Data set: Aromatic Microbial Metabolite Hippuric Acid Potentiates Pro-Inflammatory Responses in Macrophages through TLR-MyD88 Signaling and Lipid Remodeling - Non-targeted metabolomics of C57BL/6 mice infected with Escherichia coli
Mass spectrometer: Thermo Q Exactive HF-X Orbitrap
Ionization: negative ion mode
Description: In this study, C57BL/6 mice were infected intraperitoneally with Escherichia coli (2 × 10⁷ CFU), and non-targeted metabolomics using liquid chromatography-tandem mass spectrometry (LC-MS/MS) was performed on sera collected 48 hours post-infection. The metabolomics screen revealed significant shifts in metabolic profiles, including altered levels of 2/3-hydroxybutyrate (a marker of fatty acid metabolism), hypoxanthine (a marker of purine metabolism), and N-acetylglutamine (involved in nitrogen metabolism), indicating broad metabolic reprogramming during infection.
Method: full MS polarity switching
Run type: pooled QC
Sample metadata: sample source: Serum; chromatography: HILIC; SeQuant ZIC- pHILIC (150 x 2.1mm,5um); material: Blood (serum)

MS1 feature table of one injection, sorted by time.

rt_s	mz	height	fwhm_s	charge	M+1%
770	93.0346	2.8e6	9	-	-
770	131.0826	3.5e5	14	-	-
772	234.9237	1.7e6	19	-	-
772	115.0765	1.0e6	19	-	-
773	157.1234	1.6e6	11	-	-
777	114.9331	1.3e6	9	-	-
777	113.9366	2.0e5	10	-	-
778	121.0295	1.1e6	6	-	-
779	138.0197	2.2e6	6	-	-
779	288.9016	1.7e6	10	-	-
779	179.8827	2.9e5	9	-	-
780	166.0544	8.7e5	12	-	-
781	342.3166	2.1e5	32	-	-
782	219.1756	3.4e6	24	-	-
782	89.0245	8.7e5	25	-	-
782	94.9903	7.2e5	12	-	-
782	227.9927	3.4e5	85	-	-
784	156.9499	2.0e5	38	-	-
785	138.0197	2.1e6	5	-	-
785	214.9369	1.7e6	5	-	-
785	154.0623	3.8e5	85	-	-
786	196.9388	1.5e6	19	-	-
786	121.0295	1.2e6	11	-	-
786	582.8056	2.6e5	83	-	-
786	178.8844	2.5e5	33	-	-
787	276.8863	2.6e5	32	-	-
788	176.9609	1.2e6	18	-	-
790	93.0346	3.1e6	38	-	-
791	254.9820	2.1e6	11	1	5
791	143.1078	1.5e6	44	-	-
791	174.9522	8.3e5	10	-	-
791	352.8596	3.8e5	28	-	-
791	174.9497	2.9e5	8	-	-
791	156.9425	2.1e5	29	-	-
793	334.8491	4.9e5	88	-	-
795	96.9697	1.5e6	15	-	-
795	161.0456	2.3e5	148	-	-
795	350.9089	2.0e5	34	-	-
796	194.9060	1.7e6	15	-	-
796	196.9388	1.6e6	25	-	-
796	374.8667	8.7e5	126	-	-
796	238.9870	6.1e5	9	-	-
796	76.9701	3.3e5	7	-	-
797	392.8775	2.4e6	120	-	-
797	434.8336	2.3e5	24	-	-
800	78.9591	1.7e6	11	-	-
800	121.0295	1.3e6	24	-	-
803	194.9060	1.8e6	12	-	-
804	809.2583	1.4e6	12	2	79
805	539.1689	5.5e5	10	3	67
805	174.9755	2.4e5	22	-	-
807	115.0765	1.1e6	22	-	-
808	219.1756	2.9e6	8	-	-
808	176.9609	1.1e6	31	-	-
808	87.0452	7.4e5	54	-	-
812	234.9237	2.3e6	27	-	-
813	219.1756	2.9e6	8	-	-
813	157.1234	1.5e6	10	-	-
813	78.9591	1.5e6	11	-	-
813	343.0320	3.2e5	15	-	-
813	343.0444	2.9e5	15	-	-
814	145.0983	3.0e6	10	1	6
816	93.0346	2.9e6	7	-	-
816	76.9701	3.4e5	113	-	-
821	78.9591	1.5e6	19	-	-
822	219.1756	3.0e6	5	-	-
822	115.0764	1.1e6	15	-	-
823	138.0197	2.4e6	29	-	-
823	91.0221	1.7e6	31	-	-
823	101.0608	1.1e6	42	-	-
824	93.0346	2.8e6	10	-	-
824	196.9388	1.6e6	24	-	-
825	174.9758	2.1e5	40	-	-
828	116.9286	2.2e6	18	-	-
829	194.9059	1.8e6	6	-	-
830	173.1046	1.2e6	5	-	-
832	89.0245	7.5e5	16	1	4
832	174.9380	2.1e5	31	-	-
834	84.0091	4.2e6	8	-	-
834	131.0826	9.3e5	5	-	-
836	115.0764	1.0e6	12	-	-
837	219.1756	2.9e6	15	-	-
837	93.0346	2.8e6	12	-	-
837	700.9983	4.3e5	17	-	-
837	80.9652	2.4e5	234	-	-
839	234.9237	2.3e6	16	1	1
839	143.1078	1.3e6	17	-	-
839	330.9117	2.6e5	164	-	-
840	138.0197	2.3e6	7	-	-
840	131.0826	1.7e6	11	1	4
840	91.0221	1.6e6	17	1	2
841	183.1127	1.1e6	15	-	-
841	525.0332	5.6e5	16	-	-
842	252.9343	9.6e5	222	-	-
843	93.0346	2.8e6	10	-	-
846	115.0764	9.9e5	6	-	-
848	86.9747	2.3e6	14	-	-
848	78.9591	1.5e6	19	-	-
850	138.0197	2.5e6	8	-	-
850	116.9286	2.3e6	6	-	-
850	157.1234	1.4e6	10	-	-
851	234.9237	2.0e6	10	-	-
851	196.9387	1.5e6	7	-	-
853	219.1756	2.9e6	16	-	-
853	121.0295	1.2e6	35	-	-
853	174.9526	7.1e5	16	-	-
853	156.9427	2.1e5	38	-	-
855	91.0221	1.7e6	14	1	2
856	157.1234	1.5e6	7	-	-
856	115.0764	1.1e6	11	-	-
857	84.0092	3.9e6	6	-	-
857	176.9609	1.0e6	6	-	-
858	86.9747	2.2e6	32	-	-
858	178.8843	2.5e5	126	-	-
860	93.0346	2.9e6	15	-	-
862	143.1078	1.4e6	12	-	-
862	195.9059	3.1e5	139	-	-
863	276.8862	2.5e5	101	-	-
863	174.9757	2.2e5	37	-	-
864	234.9237	2.1e6	19	-	-
866	116.9286	2.4e6	9	-	-
866	115.0764	1.1e6	14	-	-
866	174.9525	7.1e5	14	-	-
866	140.9612	6.9e5	16	-	-
866	156.9425	2.1e5	27	-	-
867	96.9601	5.0e5	46	-	-
867	174.9383	2.2e5	44	-	-
868	157.1234	1.3e6	6	-	-
870	176.9609	1.0e6	17	-	-
871	196.9388	1.7e6	19	-	-
871	94.9903	6.3e5	16	-	-
872	93.0346	2.9e6	7	-	-
872	138.0197	2.5e6	17	-	-
872	116.9286	2.2e6	5	-	-
872	214.9369	1.8e6	31	-	-
872	91.0221	1.8e6	8	-	-
873	96.9697	1.3e6	64	-	-
873	87.0452	7.4e5	93	-	-
874	275.8822	1.6e6	101	-	-
874	726.7956	9.3e5	91	-	-
874	272.9244	8.9e5	95	-	-
874	272.8878	6.9e5	102	-	-
874	276.8805	3.7e5	102	-	-
875	78.9591	1.4e6	12	-	-
877	166.0544	8.5e5	93	-	-
877	174.9525	6.5e5	22	-	-
879	157.1234	1.3e6	8	-	-
880	548.8550	7.4e5	260	-	-
883	212.9128	2.0e5	103	-	-
884	234.9237	2.1e6	16	-	-
884	89.0245	7.5e5	19	-	-
884	434.8334	2.0e5	94	-	-
885	93.0346	2.7e6	12	-	-
885	138.0197	2.5e6	16	-	-
885	214.9369	1.9e6	18	-	-
885	196.9388	1.7e6	10	-	-
887	174.9524	7.2e5	19	-	-
890	194.9062	1.9e6	9	-	-
890	78.9591	1.5e6	18	-	-
893	93.0346	2.8e6	12	-	-
893	91.0221	1.8e6	19	1	3
893	196.9387	1.7e6	15	-	-
893	143.1078	1.4e6	27	-	-
893	157.1234	1.3e6	7	-	-
893	73.0295	4.9e5	527	-	-
894	101.0608	1.0e6	48	-	-
894	174.9532	5.9e5	7	-	-
896	115.0764	1.0e6	19	-	-
897	219.1756	3.0e6	39	-	-
897	214.9369	1.7e6	8	-	-
897	121.0295	1.2e6	123	-	-
898	174.9756	2.1e5	24	-	-
900	116.9286	2.2e6	7	-	-
900	234.9237	2.1e6	8	-	-
900	143.1078	1.5e6	12	-	-
900	352.8595	5.0e5	96	1	17
901	86.9747	2.0e6	12	-	-
901	78.9591	1.3e6	7	-	-
901	101.0608	9.5e5	9	-	-
901	117.9287	2.6e5	239	-	-
902	138.0197	2.3e6	7	-	-
905	219.1756	2.8e6	8	-	-
905	174.9385	2.0e5	12	-	-
907	87.0451	7.1e5	7	-	-
908	116.9285	2.3e6	23	-	-
908	194.9059	2.0e6	20	-	-
908	196.8950	4.9e5	125	-	-
909	174.9521	6.6e5	15	-	-
909	256.8716	6.4e5	102	-	-
910	219.1756	2.9e6	8	-	-
910	93.0346	2.8e6	19	-	-
910	234.9236	2.2e6	30	-	-
910	196.9387	1.7e6	7	-	-
914	157.1234	1.2e6	10	-	-
914	115.0764	1.0e6	20	-	-
914	87.0451	6.3e5	5	-	-
915	176.9608	1.0e6	50	-	-
916	174.9525	7.3e5	22	-	-
918	191.0199	4.0e6	30	-	-
918	76.9701	3.4e5	48	-	-
